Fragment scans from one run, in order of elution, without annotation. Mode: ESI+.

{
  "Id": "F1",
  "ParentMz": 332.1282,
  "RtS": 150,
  "mz_array": [332.1270,314.1133,156.0821,245.9592,288.1382,245.0962,287.1380,296.9856,118.0551,285.9158,290.9509,296.9566,291.9140,306.9404,309.9238,169.0645,204.9978,240.8563,295.9408,312.9130,200.1442,261.0119],
  "intensity_array": [100,24,18,16,16,14,13,13,12,12,12,11,11,11,11,11,11,11,11,11,10,10]
}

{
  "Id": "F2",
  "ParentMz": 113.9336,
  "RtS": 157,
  "mz_array": [113.9370,90.9174,100.9139],
  "intensity_array": [100,19,10]
}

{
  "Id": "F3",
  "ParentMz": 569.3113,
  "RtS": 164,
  "mz_array": [569.3120,432.0588,377.8038,188.8898,197.0918,467.9752,521.9846,531.1258,430.8717,495.0151,93.0400,410.4126,509.8405,115.0075,203.9183,326.2977,486.9622,451.0107,508.9044,530.9906,300.9070,452.8241],
  "intensity_array": [100,7,6,6,6,6,6,6,5,5,5,5,5,5,5,5,5,4,4,4,4,4]
}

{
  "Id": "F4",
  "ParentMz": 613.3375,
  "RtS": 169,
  "mz_array": [613.3402,505.1091,478.8772,573.4682,318.9297,159.9470,517.3036,543.8120,384.9282,503.9059,551.4348,448.2304,472.7830,518.7172,565.3226,343.6940,389.9022,447.2019,460.8573,422.9416,472.2784,557.0410],
  "intensity_array": [100,6,6,6,6,5,5,5,5,5,5,5,5,5,5,5,5,5,5,5,5,5]
}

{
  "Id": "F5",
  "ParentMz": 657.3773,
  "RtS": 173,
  "mz_array": [657.3680,403.8437,290.7766,166.1409,562.7376,530.8830,168.0510,188.9356,296.8280,455.7090,580.3353,268.9230,495.8007,277.8914,408.9593,472.8755,533.3404,572.5114,115.0522,331.9309,418.9617,508.7453],
  "intensity_array": [100,14,14,13,13,12,11,11,11,11,10,10,10,10,10,10,10,10,9,9,9,9]
}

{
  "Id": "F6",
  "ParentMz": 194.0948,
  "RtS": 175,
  "mz_array": [135.0192,174.0313,108.9339,142.0399,113.9369,179.0441,134.8927,142.0218,136.0232,153.9266,172.0213,131.9067,189.0168,147.9463,103.0124,180.9475,158.9702,152.9226,112.9618,171.9753,107.0165,101.9136],
  "intensity_array": [100,53,51,49,48,47,43,43,40,39,38,37,37,36,33,28,27,26,25,25,24,21]
}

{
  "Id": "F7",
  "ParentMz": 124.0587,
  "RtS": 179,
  "mz_array": [124.0595,84.9286,109.9160,105.9786,99.9188,114.9419,113.9208],
  "intensity_array": [100,25,15,14,12,10,9]
}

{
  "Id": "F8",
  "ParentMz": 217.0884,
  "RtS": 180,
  "mz_array": [217.0891,194.9967,206.9827,157.0034,112.9614,125.9608,108.9531,84.9290,128.9630,112.0819,168.9872,185.9958,133.9506,97.9619,174.9701,99.9551,133.8910,200.1861,132.9743,186.9977],
  "intensity_array": [100,14,11,9,9,9,9,8,7,7,7,7,7,6,6,6,6,5,5,5]
}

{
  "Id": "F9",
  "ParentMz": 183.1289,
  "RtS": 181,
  "mz_array": [97.9385,141.9355,159.9485,113.9370,140.9361,156.1145,183.1295,98.9395,110.0108,106.9505,168.9474,151.0427,122.9751,163.0966,97.9943,177.9647,96.9456,146.0174,157.9712,99.9948,119.9411,138.9763],
  "intensity_array": [100,71,44,36,29,27,19,16,14,14,13,11,11,11,10,10,10,10,10,10,10,9]
}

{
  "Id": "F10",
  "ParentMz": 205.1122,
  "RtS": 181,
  "mz_array": [205.1125,178.0990,84.9284,173.0613,194.9980,198.9589,158.0577,98.9606,173.9633,197.9794,130.8591],
  "intensity_array": [100,18,18,11,11,11,9,8,7,7,6]
}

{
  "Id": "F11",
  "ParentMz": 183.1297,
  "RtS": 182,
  "mz_array": [141.9358,97.9411,156.1186,159.9458,183.1282,151.0439,101.9197,96.9720,161.0749,163.9408,128.9129,160.0332,168.9969,84.9274,142.9625,90.9161,139.0294,147.0944,116.9504,129.9425,94.9892,176.9626],
  "intensity_array": [100,56,48,47,18,16,14,13,11,10,9,8,8,8,8,8,8,8,7,7,7,7]
}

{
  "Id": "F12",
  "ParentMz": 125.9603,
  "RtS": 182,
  "mz_array": [84.9284,102.9416,125.9578,85.9376,108.0147],
  "intensity_array": [100,11,5,4,4]
}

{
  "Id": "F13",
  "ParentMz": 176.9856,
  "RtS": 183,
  "mz_array": [130.9756,167.0007,176.9849,103.9793,119.0235,136.9054,129.9497,159.9640,148.9906,165.0496,87.9842,149.9437,136.9914,84.9236,118.0553,112.9655,135.9020,130.9428,149.9924,155.0081,116.9914,76.8940],
  "intensity_array": [100,37,35,21,18,12,12,11,10,10,9,9,8,8,8,7,7,7,7,7,7,5]
}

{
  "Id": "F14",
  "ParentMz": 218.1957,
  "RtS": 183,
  "mz_array": [218.1959,130.9772,176.9827,194.9927,167.9286,120.9241,194.9771,206.9236,212.8919,212.9268,141.0235,169.0456,147.0229,166.9881,170.0623,125.9567,200.1805,136.8983,121.0371,159.8997,148.8313],
  "intensity_array": [100,36,35,20,20,19,18,14,13,13,12,12,12,12,12,11,11,11,10,8,5]
}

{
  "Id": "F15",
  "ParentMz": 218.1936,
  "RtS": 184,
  "mz_array": [218.1961,130.9745,172.0137,208.9209,151.9768,185.9335,186.0537,209.0219,111.0158,201.0812,203.8832,89.0101,172.9881,144.9061,171.0063,196.9465,213.9165,214.9014,148.9892,152.9650,125.0684],
  "intensity_array": [100,43,22,20,19,19,19,19,17,17,17,16,16,15,15,15,11,11,10,9,8]
}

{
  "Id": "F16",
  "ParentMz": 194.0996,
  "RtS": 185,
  "mz_array": [194.0994,135.0198,188.9059,112.0003,84.9292,111.9465,164.0974,170.9363,136.9035,158.9753],
  "intensity_array": [100,35,12,11,8,8,7,7,5,5]
}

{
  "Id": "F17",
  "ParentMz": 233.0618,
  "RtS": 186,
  "mz_array": [233.0627,151.9157,130.9791,177.9189,214.8985,175.0892,220.0105,229.9915,112.9629,150.9087,187.1196,210.1129,135.9817,149.0727,193.9814,141.9299,217.9145,99.9592,186.1600,133.0556,226.9481,189.9957],
  "intensity_array": [100,14,13,12,12,11,10,10,10,10,10,9,9,9,8,8,8,7,7,6,6,5]
}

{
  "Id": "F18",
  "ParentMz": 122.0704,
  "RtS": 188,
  "mz_array": [122.0689,113.9359,81.9033,80.9095,109.9109,99.9174,105.0400,79.0456],
  "intensity_array": [100,14,12,6,5,5,5,4]
}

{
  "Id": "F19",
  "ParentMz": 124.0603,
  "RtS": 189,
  "mz_array": [124.0604,99.9198,122.0002,87.9865,114.9382,78.0039],
  "intensity_array": [100,20,10,8,6,6]
}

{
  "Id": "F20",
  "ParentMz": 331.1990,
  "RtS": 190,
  "mz_array": [331.1982,299.9609,84.9287,328.8642,271.9265,227.0576,326.9288,137.1052,97.9661,138.9913,145.0981,160.9005,282.9747,288.8062,149.1077,211.1278,94.9859,307.8981,162.8991,205.8772,311.3741,327.8897],
  "intensity_array": [100,11,11,11,9,9,9,8,8,8,8,8,8,8,8,8,8,8,7,7,7,7]
}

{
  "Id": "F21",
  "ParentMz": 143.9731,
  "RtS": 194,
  "mz_array": [121.9930,103.9796,84.9279,85.0366,98.9773,117.9592,97.9624],
  "intensity_array": [100,45,18,11,8,7,6]
}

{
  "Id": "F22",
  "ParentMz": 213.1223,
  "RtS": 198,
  "mz_array": [213.1253,125.9606,84.9297,143.9688,123.0546,173.0768,82.9900,208.0322,131.9044,179.0800,126.9607,137.0466,195.1134,196.1050,191.0234,194.8953,149.0715,171.0435,149.9187,198.9534,170.0002,138.0210],
  "intensity_array": [100,32,30,14,14,12,12,11,10,9,8,8,7,7,7,7,7,6,6,6,6,6]
}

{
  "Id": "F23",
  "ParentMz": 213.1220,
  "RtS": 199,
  "mz_array": [125.9616,84.9289,127.0099,195.1125,179.0139,194.0757,155.9370,163.9422,197.0866,155.0473,193.1043,119.9233,128.1136,143.9543,177.0646,173.8914,130.9077,149.9136,158.9054,161.9835,205.8894,131.9021],
  "intensity_array": [100,72,34,30,24,20,18,17,16,16,16,15,14,13,13,12,12,12,12,11,10,8]
}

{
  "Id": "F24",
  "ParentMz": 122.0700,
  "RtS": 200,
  "mz_array": [122.0693,113.9366,87.9900,99.9191,90.9161,106.9779,100.9155,97.9817,78.9521,112.9369,102.9943,115.9149,101.9814],
  "intensity_array": [100,50,14,14,11,10,9,9,8,7,6,6,5]
}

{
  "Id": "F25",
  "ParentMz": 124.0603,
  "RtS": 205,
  "mz_array": [124.0616,113.9352,109.9170,84.9286,101.9907,98.9133,108.0276,114.9448,116.9446],
  "intensity_array": [100,6,5,5,4,3,3,3,3]
}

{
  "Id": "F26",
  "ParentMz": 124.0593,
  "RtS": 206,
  "mz_array": [124.0607,84.9315,113.9342,105.9748,90.9168,81.9028,116.9429,85.0035],
  "intensity_array": [100,21,10,7,7,6,6,5]
}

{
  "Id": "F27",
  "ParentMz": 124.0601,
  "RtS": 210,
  "mz_array": [124.0615,84.9289,90.9214,100.0067,83.0285,113.9348,100.9171,81.0413,78.0001,81.9084,114.9495,109.9149,115.9336],
  "intensity_array": [100,17,10,6,4,4,4,4,4,4,4,3,3]
}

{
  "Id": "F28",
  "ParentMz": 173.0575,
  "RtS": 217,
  "mz_array": [131.9781,173.0598,149.9916,131.9064,90.8730,87.9848,155.0088,168.0014,121.9894,103.9847,149.9090,156.9403,133.8976,84.9281,109.0338,126.9552,132.9534,155.9500],
  "intensity_array": [100,74,46,36,17,12,11,11,11,10,10,8,8,8,7,6,4,4]
}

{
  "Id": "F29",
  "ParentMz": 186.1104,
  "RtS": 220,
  "mz_array": [163.0917,145.0821,186.1139,84.9282,127.0689,181.1053,183.0394,154.0366,121.9946,101.0328,104.9304,117.0464,128.9333,120.0186,125.9544,100.0370,89.0098,93.0085,119.9465,162.8946,165.1023,168.1262],
  "intensity_array": [100,62,30,28,20,16,13,11,11,11,10,9,9,9,9,8,8,8,8,8,8,8]
}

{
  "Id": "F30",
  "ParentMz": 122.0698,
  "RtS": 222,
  "mz_array": [122.0709,113.9379,99.9173,111.0207,116.9207,95.9245,84.9265,80.9573],
  "intensity_array": [100,24,11,8,6,5,3,3]
}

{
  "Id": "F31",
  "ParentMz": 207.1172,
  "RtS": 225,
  "mz_array": [207.1178,84.9293,125.9595,166.9549,165.0974,191.0426,196.0666,124.0614,150.8725,125.0067,128.9250,149.0755,183.0603,138.0354,166.1022,204.0771,130.9751,193.9633,114.8927,202.9795,155.9727],
  "intensity_array": [100,25,17,11,10,10,10,10,8,8,8,8,7,7,6,6,6,6,5,4,3]
}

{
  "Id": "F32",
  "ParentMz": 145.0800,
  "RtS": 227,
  "mz_array": [121.9921,103.9806,74.9934,105.9756,84.9284,131.9400,134.0178,123.9938,131.9995,85.0119,140.0054,98.9589,90.9872,85.9334,142.0009,145.0778,133.9937],
  "intensity_array": [100,58,28,27,25,22,15,15,12,11,10,9,8,7,7,7,6]
}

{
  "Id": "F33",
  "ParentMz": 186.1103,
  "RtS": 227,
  "mz_array": [163.0917,145.0799,127.0676,186.1141,181.1054,164.0991,84.9285,89.0105,74.9923,99.0325,143.9726,164.8962,119.9522,139.0839,93.0071,100.0351,182.1032,104.9290,121.0810,98.9564,101.0097,145.9080],
  "intensity_array": [100,84,43,42,27,22,21,16,14,14,12,8,8,8,8,8,6,6,6,6,6,5]
}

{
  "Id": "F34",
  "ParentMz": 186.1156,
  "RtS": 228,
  "mz_array": [163.0930,145.0809,127.0674,186.1125,181.1042,74.9911,128.0690,84.9279,163.9190,164.0941,145.9082,127.9507,143.9715,163.0165,145.9666,143.0670,167.0458,82.9827,147.0621,129.9435,137.9328,128.9256],
  "intensity_array": [100,82,50,38,18,13,12,11,9,8,8,7,7,7,6,5,5,5,5,4,4,4]
}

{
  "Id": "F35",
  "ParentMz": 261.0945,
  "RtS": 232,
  "mz_array": [261.0941,229.9289,183.0310,258.0118,221.0393,221.0854,205.1514,223.0646,202.0175,218.9251,150.0369,201.0293,224.0347,127.9389,181.0585,138.9781,140.8917,244.0775,178.8730,182.9784,203.0912,238.9304],
  "intensity_array": [100,15,12,12,10,10,9,9,9,9,8,8,8,8,8,8,8,8,8,8,7,7]
}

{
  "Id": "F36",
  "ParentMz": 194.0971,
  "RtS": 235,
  "mz_array": [194.0988,135.0176,84.9293,183.0685,99.9587,182.1036,169.9643,167.9626,192.0782,100.9620,169.9270,130.9748,164.9217,167.9355,180.9496,115.9712,178.9727,112.9636,170.9316,191.0146,166.9931],
  "intensity_array": [100,39,16,9,9,8,8,7,7,7,7,6,6,6,6,5,5,5,4,4,4]
}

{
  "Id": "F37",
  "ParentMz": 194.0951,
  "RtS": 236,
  "mz_array": [194.0985,135.0188,131.0630,163.0272,117.9669,178.8983,141.9574,151.9294,134.9956,152.9243,118.9381,130.9774,136.0220,150.9127,100.9587,134.9201,140.9354,84.9280,153.9278,176.8799,80.9159],
  "intensity_array": [100,46,16,15,13,12,10,10,10,10,10,10,10,9,8,8,8,8,8,8,5]
}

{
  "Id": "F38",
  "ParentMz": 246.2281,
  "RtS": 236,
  "mz_array": [246.2277,124.0620,227.1663,102.0649,225.9334,206.8702,130.9764,185.1060,169.0320,211.0068,206.7666,96.0575,85.0689,142.8708,240.8888,81.0428,101.0301,187.0220,226.1533,228.2089,236.9115,224.9727],
  "intensity_array": [100,15,12,5,4,3,3,3,2,2,2,2,2,2,2,2,2,2,2,2,2,2]
}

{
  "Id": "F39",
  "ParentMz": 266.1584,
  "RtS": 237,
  "mz_array": [266.1589,249.0948,123.0625,160.0594,233.0635,127.0858,259.9236,181.9091,206.9667,151.0883,201.9677,136.9062,116.9031,192.9258,200.0193,243.0729,224.9236,85.0023,200.9005,140.8989],
  "intensity_array": [100,11,10,9,8,6,6,6,6,6,5,5,5,5,5,5,5,4,4,3]
}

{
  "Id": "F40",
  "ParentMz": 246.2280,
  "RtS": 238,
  "mz_array": [246.2272,227.1658,124.0616,105.0401,176.8793,226.1632,228.2119,214.9050,106.0590,169.9961,139.0320,206.1247,179.9983,88.0430,159.9035,230.9137,146.9824,180.8797,206.9508,120.9999,130.9808,186.9717],
  "intensity_array": [100,11,5,4,2,2,2,2,2,2,2,2,2,2,2,2,2,2,2,2,2,2]
}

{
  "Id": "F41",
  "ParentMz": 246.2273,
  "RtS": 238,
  "mz_array": [246.2279,124.0607,228.2143,130.9776,88.0460,102.0641,172.0647,233.9848,227.1651,201.1228,231.9124,225.0249,226.1645,204.9092,233.0998,84.9286,188.8963,238.0418,115.9719,137.0103,151.1237,165.0910],
  "intensity_array": [100,13,6,3,2,2,2,2,1,1,1,1,1,1,1,1,1,1,1,1,1,1]
}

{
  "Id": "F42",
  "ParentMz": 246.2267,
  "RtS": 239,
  "mz_array": [246.2278,124.0595,230.1314,114.9263,88.0470,150.0438,169.0622,130.9719,121.0739,172.0260,106.0575,125.0640,188.9103,192.9059,173.9759,227.9441,227.1694,174.8630,222.8875,238.8555,164.1316,165.0911],
  "intensity_array": [100,13,3,3,3,2,2,2,2,2,2,2,2,2,2,2,2,2,2,2,2,2]
}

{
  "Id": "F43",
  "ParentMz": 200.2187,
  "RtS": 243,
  "mz_array": [200.2184,158.9505,176.9579,137.1131,112.9267,138.9413,141.9068,116.1155,98.9451,182.9621,159.9472,134.9673,170.8778],
  "intensity_array": [100,19,14,12,10,8,8,8,8,6,5,5,4]
}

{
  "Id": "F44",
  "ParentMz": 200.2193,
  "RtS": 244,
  "mz_array": [200.2188,128.9264,158.9452,117.9261,116.1157,121.0034,109.0078,156.0373,93.0389,168.9486,158.9758,176.0007,177.9586,181.0722,179.0022,197.9806,118.9823,150.8724,156.0618,176.9497,132.9340,181.0999],
  "intensity_array": [100,19,18,13,13,13,12,12,10,10,9,9,9,8,7,7,7,7,7,7,6,6]
}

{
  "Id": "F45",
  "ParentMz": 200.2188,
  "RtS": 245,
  "mz_array": [200.2213,181.9709,176.9609,150.0018,122.9250,122.0740,136.9240,156.9496,145.9699,158.9433,84.9299,117.9535,172.8343,120.9306,196.8986,114.9444,157.0818,140.9750,140.9373,82.9123,158.9250,101.9195],
  "intensity_array": [100,25,21,17,14,13,13,13,12,12,12,11,11,10,10,9,9,8,7,7,7,5]
}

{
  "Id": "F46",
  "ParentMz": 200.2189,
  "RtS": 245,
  "mz_array": [200.2182,158.9375,179.1243,192.0679,179.0108,134.9851,157.9790,113.9356,150.0070,158.9673,126.9469,123.0530,135.9824,141.9335,120.9256,152.9407,159.9389,80.9153,76.8947,181.9615],
  "intensity_array": [100,16,9,9,8,8,8,7,7,7,7,7,6,6,6,6,6,5,4,3]
}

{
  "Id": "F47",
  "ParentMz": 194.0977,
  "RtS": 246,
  "mz_array": [194.0971,135.0172,156.9581,161.9826,136.0231,172.9560,175.0880,176.9853,140.0356,182.8530,130.9749,179.9662,184.9665,100.9619,134.9633,150.8711,166.8494],
  "intensity_array": [100,17,9,7,7,7,7,7,6,6,5,5,5,4,4,4,4]
}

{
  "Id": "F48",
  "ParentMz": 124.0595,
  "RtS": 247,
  "mz_array": [124.0602,99.9183,83.0299,113.9359],
  "intensity_array": [100,15,7,6]
}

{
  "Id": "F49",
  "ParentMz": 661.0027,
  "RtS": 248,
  "mz_array": [150.9849,352.9909,519.9344,290.8106,569.7487,459.8816,558.7421,142.9968,562.3528,378.1305,415.0521,224.9077,614.9749,390.4471,554.7817,622.0161,504.1878,527.3201,594.9781,605.9636,619.2610,657.3648],
  "intensity_array": [100,49,46,45,44,43,42,41,41,39,39,38,38,36,36,36,35,35,35,35,34,34]
}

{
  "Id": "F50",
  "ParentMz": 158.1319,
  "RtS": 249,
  "mz_array": [158.1310,102.0631,115.9311,90.9436,153.9358,124.9775,128.9267,98.9946,139.9225,114.9560],
  "intensity_array": [100,13,13,10,7,6,6,5,4,3]
}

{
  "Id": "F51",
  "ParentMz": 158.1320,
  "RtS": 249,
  "mz_array": [158.1311,102.0649,117.9282,106.9626,142.9594,139.9331,135.0053,137.0286,138.9255,135.9252,140.9331,140.9809,90.9451,146.9339,134.9613,130.1019,81.0383],
  "intensity_array": [100,10,3,3,3,2,2,2,2,2,2,2,2,1,1,1,1]
}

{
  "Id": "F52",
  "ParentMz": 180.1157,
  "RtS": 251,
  "mz_array": [180.1144,132.9809,84.9266,96.9452,170.9481,176.9542,155.0310,140.9373,111.0544,124.9997,162.1090,123.0531,161.0157,97.9393,130.9752,163.0573,111.9421],
  "intensity_array": [100,16,9,9,7,7,6,6,5,5,5,5,5,5,5,4,4]
}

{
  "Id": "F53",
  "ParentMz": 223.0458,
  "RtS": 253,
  "mz_array": [223.0470,207.0151,209.0051,191.9806,140.9351,182.9275,198.1179,84.9262,142.9517,192.9805,173.9681,149.0007,150.1093,190.9839,109.0740,153.1068,201.9750,160.9665,207.0784,207.1273,120.9272,200.9498],
  "intensity_array": [100,47,24,13,12,10,10,8,7,7,7,6,6,6,6,5,5,5,5,5,4,4]
}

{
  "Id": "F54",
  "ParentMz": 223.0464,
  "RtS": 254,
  "mz_array": [207.0152,223.0461,190.9845,208.9934,199.9769,208.0145,188.9394,171.1030,109.8974,182.9319,189.9974,141.9345,209.9929,90.9462,170.9707,142.9373,178.8850,192.8979,84.9335,181.9623,182.0217,187.0168],
  "intensity_array": [100,60,39,38,22,14,9,8,8,7,7,7,6,6,6,6,6,6,5,5,5,5]
}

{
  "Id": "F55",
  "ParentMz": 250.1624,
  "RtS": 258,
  "mz_array": [250.1639,187.1267,232.9486,111.0485,178.9195,121.0107,146.9884,168.9586,196.9954,113.9503,183.0589,188.0869,223.9317,203.0073,170.9200,191.0308,244.9177,115.9322,131.0053,177.9657,229.0008,236.9348],
  "intensity_array": [100,12,11,6,6,6,6,6,6,6,6,6,6,5,5,5,5,5,5,5,5,5]
}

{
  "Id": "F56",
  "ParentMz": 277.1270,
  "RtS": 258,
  "mz_array": [277.1280,99.9583,203.1178,256.8899,130.9752,193.0498,240.1172,101.9217,196.8287,252.9269,119.0605,174.9562,256.9293,256.0619,261.1068,211.9641,207.8974,209.0319,150.9599,189.0487,134.9163,167.0130],
  "intensity_array": [100,18,14,13,11,11,10,10,10,9,9,9,8,8,8,8,7,7,6,6,6,6]
}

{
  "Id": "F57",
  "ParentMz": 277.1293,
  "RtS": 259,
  "mz_array": [277.1259,193.9532,190.9162,252.9521,116.9050,256.8772,99.9561,219.0767,254.9194,176.8936,187.9186,152.9284,184.8061,245.0641,251.0598,192.9963,195.8969,237.1301,141.1183,150.9568,252.9960,207.0306],
  "intensity_array": [100,15,14,14,14,14,13,13,13,12,12,12,12,11,11,11,10,10,10,10,10,10]
}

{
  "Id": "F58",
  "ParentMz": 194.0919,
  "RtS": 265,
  "mz_array": [135.0174,161.9720,166.9955,117.9731,146.9868,138.9452,155.9723,180.0389,107.0408,188.9501,121.0335,169.9533,122.0441,130.9746,152.9072,125.0115,114.9992,136.0235,174.0268,110.9530,115.9298,133.0385],
  "intensity_array": [100,53,52,47,45,44,44,44,43,43,42,39,37,37,36,35,34,34,34,33,29,25]
}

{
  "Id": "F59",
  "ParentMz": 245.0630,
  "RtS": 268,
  "mz_array": [245.0603,124.0584,181.1037,123.0052,215.8641,80.9013,214.9111,158.9799,159.9285,204.0129,240.9926,148.0585,82.9128,202.9974,184.9246,170.9447,134.9017,222.8868,231.0762,156.9373,204.8764,115.0111],
  "intensity_array": [100,34,10,9,9,8,8,8,8,8,8,7,7,6,6,6,5,5,5,5,4,4]
}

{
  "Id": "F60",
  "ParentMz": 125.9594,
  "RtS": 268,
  "mz_array": [84.9289,115.9403,120.9542,112.9050,113.0037,125.9605,85.9325],
  "intensity_array": [100,14,8,7,6,6,4]
}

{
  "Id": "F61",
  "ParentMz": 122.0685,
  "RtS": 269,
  "mz_array": [122.0706,113.9362,90.9179,112.9387,99.9185,115.9756,88.9756,90.9544,117.9065,103.9835,109.9145,115.9131,92.9554,79.9705,97.9032,78.0038],
  "intensity_array": [100,19,19,8,7,6,6,6,5,5,4,4,4,4,3,2]
}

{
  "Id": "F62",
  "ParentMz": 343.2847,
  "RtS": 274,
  "mz_array": [240.2177,241.2202,343.2809,81.0382,341.1462,324.9961,168.8404,227.0403,289.9056,277.9255,201.9465,211.0732,222.1347,271.9912,325.2376,145.0415,224.9882,318.9344,125.1023,191.0186,325.8097,333.1122],
  "intensity_array": [100,23,17,6,6,5,5,5,5,4,4,4,4,4,4,4,4,4,4,4,4,4]
}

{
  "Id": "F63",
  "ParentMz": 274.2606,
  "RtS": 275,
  "mz_array": [274.2601,256.2466,189.8731,106.0583,80.9174,255.0284,193.9596,198.9171,222.0853,227.1212,150.8740,128.8665,158.9069,136.0817,138.9824,194.8432,99.9619,185.9081,232.0101,244.1031,253.9016,226.8928],
  "intensity_array": [100,15,6,6,5,5,5,4,4,4,4,4,4,3,3,3,3,3,3,3,3,3]
}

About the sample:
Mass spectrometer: maXis
Run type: blank
Study: 20200205 FecalKit LCMS Evaluation
